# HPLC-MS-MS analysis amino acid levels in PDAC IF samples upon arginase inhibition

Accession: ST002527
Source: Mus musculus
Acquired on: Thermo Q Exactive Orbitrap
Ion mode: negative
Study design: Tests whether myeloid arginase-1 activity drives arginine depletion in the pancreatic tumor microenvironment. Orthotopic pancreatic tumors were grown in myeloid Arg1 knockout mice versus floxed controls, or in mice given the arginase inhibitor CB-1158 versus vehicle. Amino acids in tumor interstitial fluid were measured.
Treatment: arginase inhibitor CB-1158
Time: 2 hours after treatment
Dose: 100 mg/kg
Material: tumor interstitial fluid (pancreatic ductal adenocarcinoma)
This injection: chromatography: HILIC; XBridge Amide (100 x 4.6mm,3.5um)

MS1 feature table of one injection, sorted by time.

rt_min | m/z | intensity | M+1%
6.34 | 184.0980 | 5.2e4 | -
6.34 | 328.0612 | 4.9e4 | -
6.34 | 115.0595 | 4.6e4 | -
6.34 | 209.9344 | 3.6e4 | -
6.34 | 120.0205 | 3.5e4 | -
6.34 | 277.1831 | 3.5e4 | -
6.34 | 168.9143 | 3.4e4 | -
6.36 | 172.9581 | 4.6e5 | -
6.36 | 208.9350 | 3.6e5 | -
6.36 | 71.0503 | 2.9e5 | -
6.36 | 305.0879 | 2.1e5 | -
6.36 | 99.0451 | 1.6e5 | -
6.36 | 232.9247 | 1.2e5 | -
6.36 | 346.1151 | 8.3e4 | -
6.36 | 117.9969 | 8.3e4 | -
6.36 | 383.0029 | 7.0e4 | -
6.36 | 210.9747 | 6.8e4 | -
6.36 | 407.2814 | 6.7e4 | -
6.36 | 154.0148 | 6.2e4 | -
6.36 | 378.2419 | 6.0e4 | -
6.36 | 124.9994 | 5.9e4 | -
6.36 | 476.1829 | 5.8e4 | -
6.36 | 126.0198 | 5.6e4 | -
6.36 | 336.9714 | 5.3e4 | -
6.36 | 267.1601 | 4.7e4 | -
6.36 | 252.9784 | 4.6e4 | -
6.36 | 232.0462 | 4.4e4 | -
6.36 | 161.0094 | 4.1e4 | -
6.36 | 185.0457 | 4.0e4 | -
6.39 | 122.9758 | 4.2e5 | -
6.39 | 125.0245 | 3.5e5 | -
6.39 | 261.1342 | 2.7e5 | -
6.39 | 377.1142 | 1.7e5 | -
6.39 | 125.8999 | 1.6e5 | -
6.39 | 210.9318 | 1.6e5 | -
6.39 | 159.0664 | 1.4e5 | -
6.39 | 143.0715 | 1.4e5 | -
6.39 | 293.0549 | 1.1e5 | -
6.39 | 142.9922 | 1.1e5 | -
6.39 | 308.0991 | 1.0e5 | -
6.39 | 196.9946 | 1.0e5 | -
6.39 | 130.0333 | 9.3e4 | -
6.39 | 257.0783 | 8.8e4 | -
6.39 | 209.0669 | 7.7e4 | -
6.39 | 132.9545 | 7.2e4 | -
6.39 | 286.9123 | 6.2e4 | -
6.39 | 173.9577 | 4.6e4 | -
6.39 | 412.9577 | 4.4e4 | -
6.39 | 154.0511 | 4.4e4 | -
6.39 | 317.0520 | 4.1e4 | -
6.41 | 90.0189 | 7.4e5 | -
6.41 | 161.0820 | 2.9e5 | -
6.41 | 208.9963 | 2.7e5 | -
6.41 | 203.0927 | 2.5e5 | -
6.41 | 174.0231 | 2.4e5 | -
6.41 | 352.0679 | 2.3e5 | -
6.41 | 122.0856 | 1.6e5 | -
6.41 | 197.0318 | 1.4e5 | -
6.41 | 257.1760 | 1.4e5 | -
6.41 | 144.9675 | 1.2e5 | -
6.41 | 309.1708 | 1.1e5 | -
6.41 | 134.0612 | 1.1e5 | -
6.41 | 260.0411 | 1.1e5 | -
6.41 | 225.0440 | 1.0e5 | -
6.41 | 295.0311 | 1.0e5 | -
6.41 | 173.0158 | 9.8e4 | -
6.41 | 232.9791 | 8.6e4 | -
6.41 | 260.9742 | 8.3e4 | -
6.41 | 160.9415 | 8.2e4 | -
6.41 | 102.0560 | 7.7e4 | -
6.41 | 208.9725 | 7.6e4 | -
6.41 | 197.0069 | 7.3e4 | -
6.41 | 199.0123 | 6.4e4 | -
6.41 | 160.0405 | 6.2e4 | -
6.41 | 209.0022 | 5.7e4 | -
6.41 | 208.8719 | 5.5e4 | -
6.41 | 146.9646 | 4.9e4 | -
6.41 | 89.0375 | 4.7e4 | -
6.41 | 173.0706 | 4.2e4 | -
6.41 | 208.9670 | 3.4e4 | -
6.43 | 309.0829 | 5.8e5 | 15
6.43 | 124.9881 | 5.2e5 | -
6.43 | 264.0352 | 2.0e5 | -
6.43 | 172.0254 | 1.8e5 | -
6.43 | 370.0785 | 1.5e5 | -
6.43 | 184.9859 | 1.4e5 | -
6.43 | 60.0187 | 1.1e5 | -
6.43 | 127.8974 | 9.3e4 | -
6.43 | 229.0026 | 9.3e4 | -
6.43 | 115.0765 | 8.4e4 | -
6.43 | 138.0935 | 7.5e4 | -
6.43 | 323.0991 | 7.0e4 | -
6.43 | 218.0308 | 6.7e4 | -
6.43 | 112.0040 | 6.3e4 | -
6.43 | 244.9978 | 5.9e4 | -
6.43 | 92.0477 | 5.6e4 | -
6.43 | 249.0882 | 5.3e4 | -
6.43 | 88.9937 | 5.2e4 | -
6.43 | 174.9927 | 4.9e4 | -
6.43 | 180.0879 | 4.9e4 | -
6.43 | 97.0407 | 4.4e4 | -
6.43 | 167.0352 | 3.9e4 | -
6.43 | 180.0377 | 3.3e4 | -
6.43 | 210.8707 | 3.1e4 | -
6.46 | 169.0119 | 1.4e5 | -
6.46 | 282.0458 | 1.4e5 | -
6.46 | 173.0171 | 1.3e5 | -
6.46 | 173.0010 | 1.1e5 | -
6.46 | 177.0229 | 8.0e4 | -
6.46 | 188.0930 | 7.0e4 | -
6.46 | 148.0439 | 5.8e4 | -
6.46 | 129.0238 | 4.6e4 | -
6.48 | 83.0142 | 3.5e5 | -
6.48 | 281.0515 | 2.5e5 | -
6.48 | 142.9930 | 1.6e5 | -
6.48 | 325.0780 | 9.2e4 | -
6.48 | 226.9028 | 8.8e4 | -
6.48 | 288.0364 | 7.9e4 | -
6.48 | 209.0986 | 7.0e4 | -
6.48 | 89.0018 | 5.6e4 | -
6.48 | 68.9982 | 5.2e4 | -
6.48 | 209.0206 | 4.5e4 | -
6.48 | 109.0408 | 3.7e4 | -
6.51 | 200.0202 | 3.6e5 | -
6.51 | 235.9968 | 2.1e5 | -
6.51 | 230.9974 | 1.7e5 | -
6.51 | 89.0217 | 1.3e5 | -
6.51 | 382.0632 | 1.2e5 | -
6.51 | 156.0304 | 1.1e5 | -
6.51 | 291.0360 | 9.1e4 | -
6.51 | 237.9937 | 8.3e4 | -
6.51 | 307.0672 | 8.0e4 | -
6.51 | 141.0114 | 7.7e4 | -
6.51 | 226.9573 | 6.8e4 | -
6.51 | 156.9842 | 6.2e4 | -
6.51 | 143.0447 | 5.8e4 | -
6.51 | 227.0376 | 5.8e4 | -
6.51 | 94.0298 | 5.6e4 | -
6.51 | 208.9518 | 5.3e4 | -
6.51 | 143.0622 | 4.8e4 | -
6.51 | 288.0128 | 4.1e4 | -
6.51 | 142.9795 | 4.0e4 | -
6.51 | 162.0409 | 3.8e4 | -
6.53 | 254.0154 | 8.4e5 | 7
6.53 | 365.0367 | 6.4e5 | 13
6.53 | 102.0196 | 5.7e5 | -
6.53 | 123.9021 | 4.6e5 | -
6.53 | 364.0525 | 4.0e5 | 13
6.53 | 383.0473 | 2.8e5 | 17
6.53 | 218.0065 | 2.6e5 | -
6.53 | 251.0410 | 2.2e5 | -
6.53 | 196.9859 | 2.0e5 | -
6.53 | 125.9002 | 1.8e5 | -
6.53 | 270.9861 | 1.6e5 | -
6.53 | 255.0122 | 1.1e5 | -
6.53 | 220.9959 | 1.1e5 | -
6.53 | 364.0700 | 9.7e4 | -
6.53 | 181.0120 | 8.6e4 | -
6.53 | 226.8721 | 7.3e4 | -
6.53 | 382.0820 | 6.6e4 | -
6.53 | 413.0576 | 6.4e4 | -
6.53 | 118.0147 | 6.1e4 | -
6.53 | 381.0791 | 5.6e4 | -
6.53 | 172.9416 | 5.4e4 | -
6.53 | 99.0120 | 4.2e4 | -
6.53 | 142.9361 | 4.1e4 | -
6.53 | 218.9991 | 4.0e4 | -
6.53 | 330.9984 | 3.9e4 | -
6.53 | 352.9898 | 3.9e4 | -
6.53 | 126.0561 | 3.7e4 | -
6.53 | 417.0259 | 3.7e4 | -
6.53 | 292.0311 | 3.5e4 | -
6.53 | 146.0177 | 3.2e4 | -
6.53 | 229.1221 | 2.4e4 | -
6.56 | 201.0257 | 7.2e5 | 10
6.56 | 190.0545 | 4.0e5 | -
6.56 | 208.0616 | 1.6e5 | -
6.56 | 114.9363 | 1.6e5 | -
6.56 | 167.8777 | 1.6e5 | -
6.56 | 229.0120 | 1.5e5 | 22
6.56 | 234.9759 | 1.2e5 | -
6.56 | 250.0568 | 1.2e5 | -
6.56 | 130.0147 | 1.1e5 | -
6.56 | 117.0751 | 1.1e5 | -
6.56 | 235.9737 | 9.1e4 | -
6.56 | 309.0463 | 8.9e4 | -
6.56 | 158.1187 | 8.3e4 | -
6.56 | 374.9929 | 7.1e4 | -
6.56 | 127.0038 | 7.0e4 | -
6.56 | 305.0127 | 6.3e4 | -
6.56 | 280.0674 | 5.6e4 | -
6.56 | 255.1600 | 5.5e4 | -
6.56 | 129.0244 | 5.5e4 | -
6.56 | 355.0674 | 5.3e4 | -
6.56 | 395.0475 | 4.5e4 | -
6.56 | 120.0166 | 3.6e4 | -
6.58 | 151.0613 | 7.1e5 | 8
6.58 | 204.1004 | 1.9e5 | -
6.58 | 175.0249 | 1.2e5 | -
6.58 | 221.0304 | 1.2e5 | -
6.58 | 116.9346 | 7.9e4 | -
6.58 | 60.0199 | 6.9e4 | -
6.58 | 264.0439 | 3.4e4 | -
6.58 | 156.9679 | 3.4e4 | -
6.58 | 150.0562 | 2.5e4 | -
6.60 | 181.0508 | 1.9e5 | -
6.60 | 156.9978 | 1.2e5 | -
6.60 | 366.0506 | 1.2e5 | -
6.60 | 106.0410 | 3.4e4 | -
6.60 | 321.0829 | 3.2e4 | -
6.63 | 267.1084 | 2.6e5 | -
6.63 | 245.0302 | 2.6e5 | -
6.63 | 314.9803 | 2.5e5 | -
6.63 | 177.0406 | 2.4e5 | -
6.63 | 299.0065 | 2.0e5 | -
6.63 | 348.0399 | 1.6e5 | -
6.63 | 176.0387 | 1.5e5 | -
6.63 | 201.1133 | 1.4e5 | -
6.63 | 253.0312 | 1.4e5 | -
6.63 | 141.0113 | 1.2e5 | -
6.63 | 262.0567 | 1.1e5 | -
6.63 | 207.0511 | 1.1e5 | -
6.63 | 141.0228 | 1.1e5 | -
6.63 | 143.0210 | 1.1e5 | -
6.63 | 113.0357 | 1.0e5 | -
6.63 | 203.0232 | 9.6e4 | -
6.63 | 219.0074 | 5.7e4 | -
6.63 | 396.9835 | 5.6e4 | -
6.63 | 240.0460 | 5.3e4 | -
6.63 | 352.0470 | 5.2e4 | -
6.63 | 202.9875 | 4.9e4 | -
6.63 | 174.0990 | 4.9e4 | -
6.63 | 141.0789 | 4.5e4 | -
6.63 | 140.9712 | 4.4e4 | -
6.63 | 283.0287 | 4.1e4 | -
6.63 | 199.0590 | 2.8e4 | -
6.65 | 238.9938 | 1.6e5 | -
6.65 | 238.0488 | 1.4e5 | -
6.65 | 195.0874 | 1.2e5 | -
6.65 | 94.9808 | 9.2e4 | -
6.65 | 254.9679 | 8.7e4 | -
6.65 | 72.0173 | 8.7e4 | -
6.65 | 202.0723 | 8.3e4 | -
6.65 | 141.0623 | 5.2e4 | -
6.65 | 320.9971 | 4.4e4 | -
6.65 | 196.9945 | 3.5e4 | -
6.65 | 120.0204 | 3.4e4 | -
6.65 | 245.0126 | 3.3e4 | -
6.68 | 326.1109 | 4.1e5 | 13
6.68 | 134.0474 | 3.9e5 | -
6.68 | 302.0664 | 3.4e5 | 18
6.68 | 223.0201 | 1.8e5 | -
6.68 | 311.0522 | 1.8e5 | -
6.68 | 169.8777 | 1.1e5 | -
6.68 | 266.0893 | 8.5e4 | -
6.68 | 329.0630 | 8.3e4 | -
6.68 | 147.0664 | 8.2e4 | -
6.68 | 187.0016 | 4.7e4 | -
6.68 | 180.0417 | 4.0e4 | -
6.68 | 143.9915 | 3.8e4 | -
6.68 | 127.0514 | 2.9e4 | -
6.70 | 138.0561 | 4.7e5 | -
6.70 | 127.0014 | 2.2e5 | -
6.70 | 146.0282 | 1.9e5 | -
6.70 | 182.0461 | 1.1e5 | -
6.70 | 320.0447 | 7.6e4 | -
6.70 | 93.0458 | 7.6e4 | -
6.70 | 341.0396 | 4.5e4 | -
6.70 | 139.0514 | 4.0e4 | -
6.70 | 150.0353 | 2.9e4 | -
6.70 | 185.1185 | 2.3e4 | -
6.72 | 303.0836 | 4.4e5 | 16
6.72 | 295.0673 | 2.6e5 | -
6.72 | 277.0566 | 2.4e5 | -
6.72 | 136.0284 | 2.4e5 | -
6.72 | 217.0344 | 1.7e5 | -
6.72 | 233.0081 | 1.5e5 | -
6.72 | 306.0582 | 1.5e5 | -
6.72 | 192.9899 | 1.3e5 | -
6.72 | 208.9642 | 1.2e5 | -
6.72 | 196.0285 | 9.5e4 | -
6.72 | 171.0275 | 8.6e4 | -
6.72 | 178.0180 | 7.9e4 | -
6.72 | 156.9842 | 7.5e4 | -
6.72 | 152.0719 | 3.9e4 | -
6.75 | 124.0405 | 1.8e5 | -
6.75 | 125.9003 | 1.2e5 | -
6.75 | 158.9951 | 7.9e4 | -
6.75 | 321.1476 | 6.8e4 | -
6.75 | 186.1136 | 5.0e4 | -
6.75 | 208.8738 | 3.5e4 | -
6.75 | 119.0306 | 3.3e4 | -
6.75 | 148.0616 | 2.9e4 | -
6.75 | 271.2279 | 2.2e4 | -
6.77 | 96.9697 | 8.1e5 | -
6.77 | 135.8949 | 8.1e5 | -
6.77 | 197.8081 | 5.2e5 | -
6.77 | 132.9004 | 3.6e5 | -
6.77 | 173.0058 | 3.4e5 | -
6.77 | 153.8687 | 2.0e5 | -
6.77 | 137.8919 | 1.9e5 | -
6.77 | 165.0194 | 1.7e5 | -
6.77 | 258.9919 | 1.3e5 | -
6.77 | 86.0000 | 7.1e4 | -
6.77 | 273.0077 | 6.0e4 | -
6.77 | 154.0577 | 5.5e4 | -
6.79 | 192.9587 | 5.4e5 | -
6.79 | 132.9465 | 4.7e5 | -
6.79 | 171.0081 | 4.0e5 | -
6.79 | 165.8374 | 3.9e5 | -
6.79 | 163.8404 | 3.7e5 | -
6.79 | 160.8421 | 3.4e5 | -
6.79 | 162.8392 | 3.0e5 | -
6.79 | 132.8679 | 2.7e5 | -
6.79 | 245.0069 | 2.6e5 | -
6.79 | 194.9557 | 1.6e5 | -
6.79 | 257.8191 | 1.3e5 | -
6.79 | 166.8607 | 1.3e5 | -
6.79 | 213.0171 | 1.2e5 | -
6.79 | 168.8579 | 1.2e5 | -
6.79 | 182.8345 | 1.1e5 | -
6.79 | 184.8317 | 1.1e5 | -
6.79 | 244.0230 | 1.1e5 | -
6.79 | 167.8343 | 1.1e5 | -
6.79 | 152.8838 | 9.9e4 | -
6.79 | 150.8868 | 9.4e4 | -
6.79 | 247.0041 | 8.9e4 | -
6.79 | 214.9966 | 8.7e4 | -
6.79 | 176.9812 | 7.3e4 | -
6.79 | 119.9470 | 6.3e4 | -
6.79 | 215.0148 | 5.6e4 | -
6.79 | 178.9785 | 4.3e4 | -
6.79 | 167.0352 | 3.9e4 | -
6.79 | 102.0277 | 3.2e4 | -
6.79 | 228.9005 | 2.9e4 | -
6.79 | 241.2174 | 2.3e4 | -
6.82 | 116.9726 | 8.3e5 | -
6.82 | 128.8923 | 8.2e5 | -
6.82 | 208.9349 | 8.0e5 | -
6.82 | 162.8426 | 4.2e5 | -
6.82 | 168.9143 | 3.6e5 | -
6.82 | 164.8399 | 3.3e5 | -
6.82 | 210.9317 | 3.1e5 | -
6.82 | 118.9696 | 2.5e5 | -
6.82 | 155.9113 | 1.8e5 | -
6.82 | 152.9367 | 1.4e5 | -
6.82 | 157.9084 | 1.1e5 | -
6.82 | 154.9339 | 1.1e5 | -
6.82 | 220.9711 | 9.7e4 | -
6.82 | 286.9121 | 6.5e4 | -
6.82 | 161.0092 | 4.5e4 | -
6.82 | 172.9084 | 4.3e4 | -
6.82 | 134.8838 | 4.2e4 | -
6.82 | 152.8722 | 4.2e4 | -
6.82 | 180.8598 | 3.7e4 | -
6.82 | 166.9838 | 3.4e4 | -
6.82 | 162.0233 | 2.8e4 | -
6.84 | 144.8698 | 6.1e5 | -
6.84 | 146.8669 | 5.0e5 | -
6.84 | 148.8638 | 1.6e5 | -
6.84 | 209.9342 | 7.8e4 | -
6.84 | 151.0071 | 5.1e4 | -
6.84 | 250.9816 | 4.5e4 | -
6.84 | 331.9193 | 2.8e4 | -
6.87 | 72.9432 | 3.2e5 | -
6.89 | 124.9915 | 7.4e5 | -
6.92 | 86.0252 | 1.1e5 | -
6.92 | 152.0024 | 9.4e4 | -
6.92 | 262.0599 | 3.0e4 | -
6.92 | 293.0659 | 2.6e4 | -
6.95 | 116.0354 | 8.0e5 | -
6.95 | 75.0089 | 6.7e5 | -
6.95 | 131.0350 | 3.1e5 | -
6.95 | 148.0076 | 7.1e4 | -
6.97 | 94.9906 | 8.2e5 | -
6.97 | 127.0170 | 2.4e4 | -
6.97 | 409.1040 | 2.1e4 | -
7.00 | 91.9667 | 3.5e4 | -
7.02 | 72.9433 | 7.4e5 | -
7.02 | 140.9760 | 4.9e5 | -
7.02 | 142.9730 | 4.9e5 | -
7.02 | 87.9730 | 3.7e5 | -
7.02 | 195.9762 | 3.2e5 | -
7.02 | 193.9791 | 2.6e5 | -
7.02 | 89.9697 | 2.2e5 | -
7.02 | 197.9732 | 1.4e5 | -
7.02 | 144.9700 | 1.4e5 | -
7.02 | 74.9403 | 1.2e5 | -
7.02 | 319.2412 | 1.1e5 | 21
7.02 | 123.9494 | 1.1e5 | -
7.02 | 125.9465 | 9.6e4 | -
7.02 | 329.4831 | 7.9e4 | -
7.02 | 330.4816 | 6.6e4 | -
7.02 | 108.9198 | 6.1e4 | -
7.02 | 301.9824 | 5.8e4 | -
7.02 | 106.9227 | 5.7e4 | -
7.02 | 328.4842 | 5.4e4 | -
7.02 | 303.9797 | 4.4e4 | -
7.02 | 127.9436 | 3.6e4 | -
7.02 | 462.9893 | 3.5e4 | -
